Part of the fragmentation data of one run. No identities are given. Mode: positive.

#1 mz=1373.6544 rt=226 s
[935.4197, 5]
[934.4154, 37]
[916.4052, 23]
[906.4207, 15]
[898.3925, 9]
[889.3951, 5]
[888.4051, 6]
[863.3763, 6]
[827.3550, 5]
[821.3283, 23]
[803.3199, 13]
[785.3057, 5]
[730.3387, 10]
[718.3396, 9]
[647.3035, 17]
[629.2922, 6]
[619.3107, 5]
[619.2673, 5]
[605.2570, 10]
[601.2588, 6]
[587.2457, 5]
[585.2515, 6]
[553.3328, 12]
[551.2466, 5]
[535.2181, 5]
[534.2182, 52]
[516.2076, 17]
[498.1980, 8]
[440.2503, 54]
[419.1947, 7]
[343.1978, 5]
[288.1197, 6]
[229.1548, 100]
[212.1029, 40]
[195.0763, 4]
[167.0814, 9]

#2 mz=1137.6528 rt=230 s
[917.5064, 22]
[838.5045, 37]
[820.4898, 19]
[781.4834, 21]
[725.3828, 67]
[707.3716, 92]
[697.3893, 26]
[679.3760, 17]
[624.3336, 21]
[612.2992, 30]
[594.2880, 18]
[567.3137, 24]
[553.3338, 21]
[549.3021, 12]
[541.2608, 16]
[539.3188, 26]
[514.3229, 18]
[497.2698, 13]
[482.2990, 21]
[479.2619, 20]
[464.2860, 22]
[454.2288, 18]
[436.2202, 25]
[426.2349, 28]
[413.2760, 100]
[408.2242, 34]
[369.2131, 50]
[357.1766, 13]
[351.2021, 30]
[339.2029, 23]
[324.2282, 26]
[311.2072, 22]
[268.1655, 19]
[211.1442, 65]
[203.1389, 16]
[183.1491, 66]

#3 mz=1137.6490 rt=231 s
[1030.5875, 12]
[917.5084, 23]
[838.5009, 27]
[820.4933, 12]
[781.4810, 26]
[731.4464, 12]
[725.3832, 49]
[707.3726, 83]
[697.3880, 23]
[624.3351, 14]
[612.2972, 24]
[594.2916, 23]
[567.3127, 16]
[553.3338, 21]
[539.3203, 14]
[497.2719, 24]
[482.2966, 20]
[479.2607, 26]
[464.2869, 16]
[454.2297, 14]
[436.2195, 17]
[426.2354, 24]
[413.2761, 100]
[408.2248, 34]
[383.1926, 12]
[369.2129, 29]
[351.2027, 22]
[339.2028, 17]
[324.2288, 25]
[311.2077, 23]
[268.1655, 19]
[240.1708, 12]
[211.1440, 57]
[203.1393, 13]
[183.1490, 54]
[155.0816, 13]

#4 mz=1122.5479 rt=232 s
[1122.5458, 39]
[1005.4661, 25]
[977.4653, 11]
[934.4272, 12]
[859.3989, 18]
[858.3992, 100]
[840.3871, 14]
[830.4041, 27]
[787.3619, 30]
[760.3351, 19]
[759.3290, 93]
[741.3126, 21]
[731.3344, 14]
[690.3099, 18]
[688.2932, 53]
[660.2980, 11]
[642.2880, 11]
[631.2906, 10]
[630.2889, 48]
[619.2719, 19]
[612.2764, 17]
[602.2927, 10]
[559.2512, 44]
[520.2044, 13]
[513.2440, 11]
[501.2445, 30]
[473.2518, 26]
[430.2075, 32]
[402.2130, 22]
[354.1775, 14]
[283.1401, 19]
[277.1188, 12]
[226.1189, 13]
[169.0971, 15]
[141.1021, 18]
[120.0807, 22]

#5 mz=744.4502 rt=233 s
[542.3181, 23]
[524.3077, 14]
[514.3237, 9]
[497.2953, 6]
[430.2375, 12]
[429.2343, 100]
[411.2238, 22]
[409.2808, 5]
[401.2393, 8]
[384.2125, 6]
[342.2023, 8]
[340.2592, 5]
[317.1540, 6]
[316.1503, 97]
[314.2072, 6]
[299.1431, 5]
[298.1396, 64]
[296.1968, 6]
[288.1553, 6]
[227.1754, 26]
[203.1389, 8]
[203.0661, 4]
[201.1232, 5]
[199.1804, 12]

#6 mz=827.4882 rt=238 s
[498.3289, 5]
[443.2494, 5]
[386.2484, 8]
[385.2447, 100]
[330.1660, 35]
[298.1755, 4]
[288.1914, 5]
[254.1499, 9]
[217.0818, 6]
[197.1284, 47]
[169.1336, 29]

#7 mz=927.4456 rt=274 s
[647.3400, 16]
[629.3302, 19]
[602.3174, 17]
[562.2498, 29]
[534.2557, 80]
[516.2451, 97]
[506.2603, 36]
[489.2335, 19]
[488.2495, 21]
[482.2608, 21]
[471.2240, 18]
[463.2186, 59]
[447.2237, 22]
[445.2081, 81]
[419.2284, 29]
[417.2129, 17]
[415.1824, 28]
[403.1607, 21]
[387.1879, 30]
[376.1865, 30]
[369.1769, 65]
[348.1917, 16]
[334.1396, 100]
[330.1815, 17]
[300.1552, 48]
[281.1132, 38]
[272.1606, 18]
[269.1860, 16]
[263.1026, 59]
[254.1499, 28]
[229.1184, 15]
[201.1233, 100]
[187.0712, 38]
[185.1284, 17]
[173.1285, 72]
[120.0807, 87]

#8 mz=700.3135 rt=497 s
[700.3140, 18]
[660.2905, 21]
[659.2873, 100]

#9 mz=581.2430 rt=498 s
[581.2430, 91]
[526.1844, 12]
[525.1802, 100]
[469.1175, 20]
[393.0864, 25]
[337.0237, 21]
[239.0466, 5]
[123.0804, 7]
[123.0417, 5]

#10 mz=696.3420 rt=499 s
[638.3088, 8]
[637.3054, 41]
[582.2463, 15]
[581.2429, 100]
[525.1801, 21]

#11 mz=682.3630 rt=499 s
[640.3149, 10]
[638.3097, 14]
[637.3057, 69]
[608.3959, 4]
[585.2526, 5]
[584.2521, 27]
[583.2493, 13]
[582.2454, 18]
[581.2430, 100]
[552.3318, 7]
[528.1875, 5]
[527.1862, 5]
[525.1804, 20]
[496.2690, 4]
[137.0573, 5]
[123.0804, 5]
[123.0416, 9]

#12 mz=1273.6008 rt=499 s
[638.3067, 4]
[637.3052, 50]
[582.2478, 9]
[581.2427, 100]
[525.1804, 25]

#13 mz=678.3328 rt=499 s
[638.3089, 6]
[637.3054, 28]
[582.2461, 16]
[581.2429, 100]
[525.1801, 26]

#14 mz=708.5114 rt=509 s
[664.4567, 6]
[663.4539, 27]
[608.3948, 19]
[607.3912, 83]
[552.3314, 20]
[551.3287, 100]
[496.2695, 6]
[495.2660, 56]
[439.2035, 4]
[163.0751, 4]
[123.0416, 4]

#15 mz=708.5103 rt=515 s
[664.4575, 8]
[663.4542, 26]
[608.3948, 20]
[607.3914, 93]
[552.3318, 16]
[551.3287, 100]
[496.2701, 7]
[495.2663, 54]
[439.2037, 4]

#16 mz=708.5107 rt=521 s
[664.4578, 9]
[663.4543, 25]
[608.3948, 19]
[607.3909, 92]
[552.3312, 17]
[551.3282, 100]
[496.2692, 5]
[495.2659, 53]
[313.0002, 4]

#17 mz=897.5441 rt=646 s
[897.5439, 55]
[305.0007, 5]
[286.9903, 100]

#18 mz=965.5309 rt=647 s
[898.5466, 21]
[897.5436, 100]
[308.9719, 9]
[286.9903, 69]
[226.9516, 7]

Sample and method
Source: Streptomyces sp.
Acquired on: Q Exactive
Extract: methanol
Time: 14 days
Material: culture extract
Medium: ISP-2 agar
Method: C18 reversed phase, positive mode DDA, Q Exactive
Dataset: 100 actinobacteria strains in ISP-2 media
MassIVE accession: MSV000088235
